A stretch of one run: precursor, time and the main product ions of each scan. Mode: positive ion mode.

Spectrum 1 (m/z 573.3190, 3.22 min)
BEGIN PEAKS
pk 116.965 7
pk 119.085 9
pk 133.101 10
pk 161.131 37
pk 195.035 67
pk 217.017 95
pk 263.127 5
pk 379.261 10
pk 379.284 16
pk 379.322 6
pk 411.035 8
pk 411.054 5
pk 453.223 4
pk 469.095 3
pk 502.474 6
pk 532.234 6
pk 538.499 5
pk 555.425 10
pk 556.314 5
pk 556.427 7
pk 556.490 5
pk 573.323 100
END PEAKS

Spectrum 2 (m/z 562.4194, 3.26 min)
BEGIN PEAKS
pk 104.107 5
pk 184.075 3
pk 217.018 56
pk 218.021 19
pk 367.278 2
pk 368.212 1
pk 368.277 5
pk 443.264 3
pk 502.288 4
pk 502.320 2
pk 526.183 1
pk 544.475 2
pk 545.276 1
pk 545.305 3
pk 562.419 100
END PEAKS

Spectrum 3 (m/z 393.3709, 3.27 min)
BEGIN PEAKS
pk 59.064 8
pk 113.131 2
pk 113.140 9
pk 149.028 92
pk 151.036 10
pk 179.145 5
pk 195.041 8
pk 201.050 6
pk 217.019 83
pk 279.163 10
pk 302.208 11
pk 306.931 27
pk 351.303 42
pk 352.310 100
pk 376.259 37
END PEAKS

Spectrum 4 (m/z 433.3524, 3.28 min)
BEGIN PEAKS
pk 59.062 7
pk 71.093 3
pk 116.963 10
pk 119.084 27
pk 195.026 9
pk 195.046 31
pk 195.202 9
pk 197.044 22
pk 217.021 21
pk 238.139 19
pk 239.003 85
pk 324.313 11
pk 341.290 17
pk 367.268 6
pk 373.289 100
pk 415.334 6
pk 415.356 32
pk 416.203 70
pk 416.352 38
END PEAKS

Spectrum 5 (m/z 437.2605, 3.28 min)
BEGIN PEAKS
pk 59.062 100
pk 201.044 8
pk 256.953 14
pk 256.968 14
pk 323.124 47
pk 396.274 52
pk 437.257 86
END PEAKS

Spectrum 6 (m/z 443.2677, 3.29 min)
BEGIN PEAKS
pk 309.209 33
pk 323.225 100
pk 324.230 3
pk 327.225 4
pk 341.237 14
pk 383.247 24
pk 443.267 34
END PEAKS

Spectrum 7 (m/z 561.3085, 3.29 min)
BEGIN PEAKS
pk 217.017 100
pk 367.265 2
pk 367.286 7
pk 501.284 3
pk 561.310 36
END PEAKS

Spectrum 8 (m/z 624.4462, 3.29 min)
BEGIN PEAKS
pk 159.031 2
pk 165.091 41
pk 429.383 3
pk 431.386 100
pk 564.230 2
pk 607.412 10
pk 607.432 3
pk 624.447 57
END PEAKS

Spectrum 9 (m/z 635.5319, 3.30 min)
BEGIN PEAKS
pk 59.062 22
pk 177.092 9
pk 184.075 6
pk 217.037 5
pk 250.991 5
pk 292.994 6
pk 329.245 62
pk 351.053 5
pk 355.213 32
pk 355.238 7
pk 373.227 10
pk 383.305 30
pk 441.298 22
pk 490.427 6
pk 517.255 49
pk 517.300 12
pk 575.282 9
pk 575.301 30
pk 577.326 4
pk 577.417 8
pk 618.499 6
pk 635.528 100
END PEAKS

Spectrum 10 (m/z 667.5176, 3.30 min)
BEGIN PEAKS
pk 309.210 23
pk 323.225 39
pk 327.218 2
pk 341.236 6
pk 383.246 7
pk 401.263 1
pk 473.355 2
pk 607.498 31
pk 649.507 1
pk 667.518 100
END PEAKS

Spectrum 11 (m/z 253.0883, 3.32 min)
BEGIN PEAKS
pk 59.063 31
pk 88.937 2
pk 114.952 3
pk 116.968 67
pk 134.978 5
pk 152.990 3
pk 195.035 100
pk 253.086 12
END PEAKS

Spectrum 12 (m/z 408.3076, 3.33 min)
BEGIN PEAKS
pk 81.019 16
pk 94.028 8
pk 136.072 4
pk 149.023 3
pk 150.089 5
pk 164.105 7
pk 178.120 9
pk 192.137 8
pk 206.151 13
pk 220.167 10
pk 221.175 84
pk 222.180 4
pk 236.158 3
pk 248.163 4
pk 249.172 4
pk 249.202 3
pk 250.178 100
pk 266.173 27
pk 278.208 3
pk 294.170 5
pk 362.303 21
pk 408.309 48
END PEAKS

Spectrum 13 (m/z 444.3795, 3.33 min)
BEGIN PEAKS
pk 59.063 100
pk 310.216 3
pk 323.226 4
pk 324.229 14
pk 444.378 97
END PEAKS

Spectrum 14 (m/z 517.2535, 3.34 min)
BEGIN PEAKS
pk 148.886 5
pk 232.983 37
pk 250.996 5
pk 251.014 1
pk 323.228 6
pk 457.313 2
pk 517.248 100
END PEAKS

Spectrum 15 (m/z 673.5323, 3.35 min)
BEGIN PEAKS
pk 253.082 3
pk 328.172 2
pk 329.243 100
pk 367.287 18
pk 389.253 7
pk 548.029 3
pk 574.396 4
pk 613.421 5
pk 613.480 2
pk 613.497 7
pk 619.461 2
pk 631.511 4
pk 637.434 2
pk 638.477 5
pk 673.526 61
END PEAKS

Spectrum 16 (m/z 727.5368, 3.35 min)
BEGIN PEAKS
pk 309.207 12
pk 323.228 21
pk 341.229 4
pk 383.246 7
pk 401.263 3
pk 443.268 25
pk 533.354 2
pk 607.499 25
pk 625.503 2
pk 667.179 3
pk 667.521 100
END PEAKS

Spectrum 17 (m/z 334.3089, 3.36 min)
BEGIN PEAKS
pk 71.088 10
pk 81.073 30
pk 97.102 12
pk 109.097 16
pk 111.079 13
pk 119.090 7
pk 121.104 22
pk 123.113 7
pk 123.123 10
pk 140.066 15
pk 146.885 7
pk 148.889 7
pk 165.124 12
pk 209.034 18
pk 232.977 35
pk 232.988 49
pk 281.246 36
pk 281.277 10
pk 311.022 11
pk 317.279 100
pk 317.305 41
pk 334.308 91
END PEAKS

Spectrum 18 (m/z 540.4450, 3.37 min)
BEGIN PEAKS
pk 89.061 10
pk 100.113 1
pk 133.087 16
pk 165.090 3
pk 191.115 5
pk 195.037 22
pk 221.135 3
pk 251.192 3
pk 251.205 3
pk 253.113 7
pk 271.116 2
pk 283.184 3
pk 327.201 36
pk 444.274 2
pk 455.336 20
pk 459.432 5
pk 487.414 14
pk 505.424 10
pk 522.448 3
pk 523.394 10
pk 523.423 22
pk 540.443 100
END PEAKS

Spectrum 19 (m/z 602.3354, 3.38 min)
BEGIN PEAKS
pk 81.020 5
pk 94.030 3
pk 164.105 2
pk 178.119 4
pk 192.136 3
pk 206.153 5
pk 217.016 95
pk 220.165 8
pk 221.174 63
pk 222.179 4
pk 236.159 3
pk 248.164 4
pk 249.175 3
pk 250.176 61
pk 266.170 27
pk 294.167 4
pk 334.314 3
pk 362.301 24
pk 408.307 100
pk 408.350 2
pk 482.218 8
pk 602.331 72
END PEAKS

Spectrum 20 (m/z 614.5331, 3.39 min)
BEGIN PEAKS
pk 89.062 4
pk 171.094 4
pk 197.157 6
pk 245.227 11
pk 253.246 4
pk 263.235 38
pk 279.227 9
pk 281.248 100
pk 283.172 4
pk 298.241 5
pk 299.259 51
pk 315.264 4
pk 317.270 85
pk 391.382 4
pk 401.337 11
pk 415.240 12
pk 415.262 11
pk 419.347 6
pk 543.478 4
pk 561.485 25
pk 579.495 67
pk 597.512 60
END PEAKS

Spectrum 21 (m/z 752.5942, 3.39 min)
BEGIN PEAKS
pk 184.069 5
pk 184.075 22
pk 184.081 27
pk 221.171 37
pk 221.185 17
pk 250.173 13
pk 250.182 39
pk 266.164 11
pk 266.180 17
pk 367.093 13
pk 367.206 7
pk 367.292 20
pk 408.299 82
pk 408.317 100
pk 408.342 7
pk 421.269 29
pk 558.267 25
pk 596.398 26
pk 672.508 36
pk 690.484 9
pk 692.337 64
END PEAKS

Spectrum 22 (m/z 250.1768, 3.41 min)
BEGIN PEAKS
pk 100.119 98
pk 190.011 90
pk 233.171 100
END PEAKS

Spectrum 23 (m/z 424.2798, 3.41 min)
BEGIN PEAKS
pk 89.058 3
pk 96.994 13
pk 124.016 2
pk 133.084 12
pk 149.023 19
pk 152.999 4
pk 167.039 4
pk 195.125 5
pk 237.148 80
pk 237.175 9
pk 239.152 28
pk 266.145 6
pk 266.164 3
pk 266.175 5
pk 323.217 34
pk 323.264 10
pk 341.237 7
pk 364.202 15
pk 364.243 6
pk 407.339 15
pk 407.359 14
pk 424.279 100
END PEAKS

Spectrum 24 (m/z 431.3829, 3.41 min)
BEGIN PEAKS
pk 97.104 3
pk 116.967 19
pk 134.976 2
pk 152.989 3
pk 161.038 4
pk 175.149 5
pk 181.162 3
pk 195.037 66
pk 228.200 7
pk 237.083 100
pk 371.025 2
pk 413.335 8
pk 431.388 19
END PEAKS

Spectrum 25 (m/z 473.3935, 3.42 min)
BEGIN PEAKS
pk 59.064 25
pk 70.066 2
pk 88.078 98
pk 116.968 7
pk 152.988 2
pk 195.038 38
pk 237.080 9
pk 279.093 38
pk 293.036 7
pk 341.277 6
pk 353.251 6
pk 455.372 13
pk 473.394 100
END PEAKS

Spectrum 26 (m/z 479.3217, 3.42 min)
BEGIN PEAKS
pk 59.061 60
pk 101.117 6
pk 116.972 2
pk 195.030 14
pk 195.041 14
pk 314.981 25
pk 479.326 100
END PEAKS

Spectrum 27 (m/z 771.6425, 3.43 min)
BEGIN PEAKS
pk 195.036 38
pk 195.045 20
pk 217.009 5
pk 411.031 32
pk 411.051 48
pk 427.008 13
pk 455.339 7
pk 577.415 30
pk 711.282 100
pk 711.322 37
END PEAKS

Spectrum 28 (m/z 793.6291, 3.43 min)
BEGIN PEAKS
pk 184.072 4
pk 195.030 7
pk 220.160 8
pk 221.172 18
pk 222.182 3
pk 250.180 12
pk 362.291 8
pk 391.289 5
pk 408.309 37
pk 599.458 100
pk 673.358 8
pk 673.393 3
pk 689.485 13
pk 733.347 7
pk 733.387 16
pk 775.507 4
pk 775.536 5
pk 793.617 45
END PEAKS

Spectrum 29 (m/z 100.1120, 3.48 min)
BEGIN PEAKS
pk 53.041 2
pk 55.057 100
pk 83.087 84
pk 100.114 55
END PEAKS

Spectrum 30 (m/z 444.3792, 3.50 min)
BEGIN PEAKS
pk 59.064 100
pk 89.059 4
pk 95.084 4
pk 121.071 4
pk 205.193 11
pk 217.965 6
pk 323.227 28
pk 324.227 11
pk 324.241 21
pk 384.314 4
pk 409.320 8
pk 409.360 20
pk 444.375 99
END PEAKS

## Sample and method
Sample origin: Homo sapiens
Study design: Fasted plasma from bipolar disorder patients and healthy controls was profiled by lipidomics after a 7-day diet journaling period. The aim is to find differences in lipid concentrations between bipolar and control subjects while correcting for diet, age, gender and medication.
This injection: method: positive mode QTOF; material: fasted plasma; clinical group: bipolar disorder (type I)
Study: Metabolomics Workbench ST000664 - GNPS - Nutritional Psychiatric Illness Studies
